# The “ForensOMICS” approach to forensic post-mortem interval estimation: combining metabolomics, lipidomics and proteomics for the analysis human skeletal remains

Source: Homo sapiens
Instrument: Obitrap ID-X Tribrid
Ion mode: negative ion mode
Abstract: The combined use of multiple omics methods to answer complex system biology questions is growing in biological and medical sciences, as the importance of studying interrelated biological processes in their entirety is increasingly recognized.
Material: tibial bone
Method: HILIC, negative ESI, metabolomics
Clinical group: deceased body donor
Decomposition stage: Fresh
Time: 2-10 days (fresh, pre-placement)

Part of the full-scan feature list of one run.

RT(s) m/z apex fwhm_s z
99 553.261 1.7e5 5 -
99 552.277 1.5e5 5 -
99 580.271 1.4e5 7 -
99 442.192 1.4e5 5 -
99 439.229 1.4e5 5 -
99 554.292 1.4e5 5 -
99 527.245 1.4e5 5 -
99 541.261 1.4e5 6 -
99 539.245 1.3e5 6 -
99 655.340 1.2e5 5 -
99 367.211 1.2e5 5 -
99 540.277 1.2e5 9 -
99 400.182 1.2e5 6 -
99 667.340 1.2e5 7 -
99 465.245 1.1e5 5 -
99 439.194 1.1e5 7 -
99 665.325 1.1e5 5 -
99 637.293 1.1e5 6 -
99 394.171 1.0e5 5 -
99 354.176 1.0e5 6 -
99 526.265 9.8e4 7 -
99 542.294 9.7e4 8 -
99 594.286 9.6e4 5 -
99 372.187 9.5e4 5 -
99 451.230 9.3e4 7 -
99 610.318 9.1e4 6 -
99 623.313 9.0e4 8 -
99 651.310 8.9e4 6 -
99 621.298 8.7e4 5 -
99 423.198 8.3e4 4 -
99 596.267 8.3e4 5 -
99 522.267 8.0e4 6 -
99 712.101 8.0e4 3 -
99 607.282 8.0e4 4 -
99 677.325 7.8e4 8 -
99 756.386 7.8e4 6 -
99 500.234 7.7e4 7 -
99 578.291 7.5e4 5 -
99 708.366 7.2e4 4 -
99 563.244 7.2e4 5 -
99 417.197 7.1e4 8 -
99 663.309 6.8e4 5 -
99 365.195 6.8e4 8 -
99 646.281 6.3e4 4 -
99 683.336 6.2e4 6 -
99 693.355 6.0e4 6 -
99 640.293 5.5e4 6 -
99 741.138 5.3e4 2 -
99 616.270 4.6e4 4 -
100 384.187 1.9e5 6 -
100 596.303 1.7e5 6 -
100 573.361 1.7e5 5 -
100 382.171 1.6e5 8 -
100 529.261 1.5e5 5 -
100 681.355 1.3e5 6 -
100 385.171 1.3e5 6 -
100 608.302 1.3e5 5 1
100 487.251 1.2e5 6 -
100 507.255 1.2e5 8 -
100 586.319 1.2e5 5 -
100 697.349 1.2e5 5 -
100 368.156 1.2e5 5 -
100 523.250 1.1e5 7 -
100 622.318 1.1e5 3 -
100 518.223 1.1e5 6 -
100 484.239 1.1e5 7 -
100 584.302 1.0e5 10 -
100 454.192 1.0e5 6 -
100 366.176 1.0e5 3 -
100 402.198 9.9e4 5 -
100 356.192 9.4e4 8 -
100 624.334 9.2e4 5 -
100 594.257 9.1e4 6 -
100 501.230 9.0e4 5 -
100 357.140 8.8e4 6 -
100 567.276 8.2e4 6 -
100 536.281 8.1e4 5 -
100 565.260 7.9e4 4 -
100 685.348 7.8e4 4 -
100 401.166 7.7e4 4 -
100 544.274 7.7e4 6 -
100 791.372 7.5e4 5 -
100 823.430 7.4e4 6 -
100 779.410 7.1e4 7 -
100 457.241 6.6e4 16 -
100 474.199 6.5e4 3 -
100 535.250 5.6e4 3 -
100 411.235 5.4e4 4 -
100 661.329 5.2e4 4 -
100 406.208 5.0e4 8 -
100 762.377 4.8e4 5 -
101 547.277 2.0e5 5 1
101 495.256 2.0e5 8 -
101 503.250 1.8e5 6 -
101 513.266 1.8e5 6 -
101 481.240 1.8e5 8 -
101 470.224 1.8e5 5 -
101 355.161 1.7e5 8 -
101 367.160 1.7e5 7 -
101 483.255 1.6e5 5 -
101 509.271 1.6e5 9 1
101 557.292 1.6e5 8 -
101 604.110 1.6e5 2 -
101 458.224 1.5e5 5 -
101 456.208 1.5e5 5 -
101 422.202 1.5e5 6 -
101 515.282 1.5e5 6 -
101 493.240 1.4e5 6 -
101 501.266 1.4e5 5 -
101 521.270 1.3e5 8 -
101 444.208 1.3e5 4 -
101 452.213 1.3e5 9 -
101 455.225 1.3e5 6 -
101 495.219 1.2e5 5 -
101 564.276 1.2e5 5 -
101 524.282 1.2e5 4 -
101 377.232 1.2e5 5 -
101 424.182 1.1e5 6 -
101 471.257 1.1e5 6 -
101 363.142 1.1e5 6 -
101 371.155 1.1e5 6 -
101 652.327 1.1e5 5 -
101 408.187 1.1e5 8 -
101 355.247 1.1e5 4 -
101 473.236 1.1e5 6 -
101 453.209 1.0e5 6 -
101 381.176 1.0e5 11 -
101 653.360 1.0e5 7 -
101 533.234 9.9e4 5 -
101 551.235 9.8e4 5 -
101 639.343 9.6e4 8 -
101 472.220 9.6e4 6 -
101 572.303 8.4e4 9 -
101 488.212 8.3e4 4 -
101 649.329 8.2e4 8 -
101 625.448 8.2e4 3 -
101 397.170 7.8e4 6 -
101 816.388 7.8e4 7 -
101 354.213 7.4e4 6 -
101 515.225 6.6e4 3 -
101 423.235 5.2e4 6 -
101 517.240 5.1e4 14 -
101 526.230 4.6e4 8 -
101 427.180 4.4e4 6 -
101 369.176 2.0e5 8 -
101 416.213 1.9e5 5 -
101 380.975 1.9e5 4 -
101 539.281 1.8e5 6 -
101 566.292 1.4e5 8 -
101 472.239 1.4e5 5 -
101 509.234 1.3e5 8 -
101 430.229 1.3e5 8 -
101 555.276 1.3e5 9 -
101 401.202 1.2e5 7 -
101 636.333 1.2e5 4 -
101 387.187 1.2e5 6 -
101 555.351 1.1e5 6 -
101 519.255 1.1e5 3 -
101 394.207 1.1e5 4 -
101 436.181 1.1e5 5 -
101 497.333 1.0e5 3 -
101 388.171 1.0e5 5 -
101 424.965 1.0e5 4 -
101 628.329 1.0e5 6 -
101 515.245 9.9e4 6 -
101 482.223 9.8e4 5 -
101 408.223 9.7e4 7 -
101 545.234 9.5e4 6 -
101 459.222 9.5e4 7 -
101 458.986 9.2e4 5 -
101 537.265 9.2e4 7 -
101 663.346 9.1e4 5 -
101 683.372 9.0e4 8 -
101 648.297 9.0e4 6 -
101 386.203 8.7e4 8 -
101 724.361 8.6e4 7 -
101 467.262 8.1e4 14 -
101 395.191 7.8e4 7 -
101 571.308 7.5e4 8 -
101 681.321 7.5e4 5 -
101 378.176 6.9e4 9 -
101 727.461 6.2e4 6 -
101 450.197 6.0e4 5 -
101 586.282 6.0e4 4 -
101 371.242 5.7e4 4 -
101 419.189 5.5e4 3 -
102 527.282 2.0e5 7 -
102 497.271 2.0e5 9 -
102 412.218 1.9e5 7 -
102 383.192 1.7e5 7 -
102 396.223 1.5e5 8 -
102 543.277 1.4e5 6 -
102 479.260 1.3e5 4 -
102 398.239 1.3e5 7 -
102 361.150 1.3e5 7 -
102 534.317 1.3e5 7 -
102 569.292 1.3e5 5 -
102 436.218 1.3e5 6 -
102 541.297 1.3e5 8 -
102 468.208 1.2e5 6 -
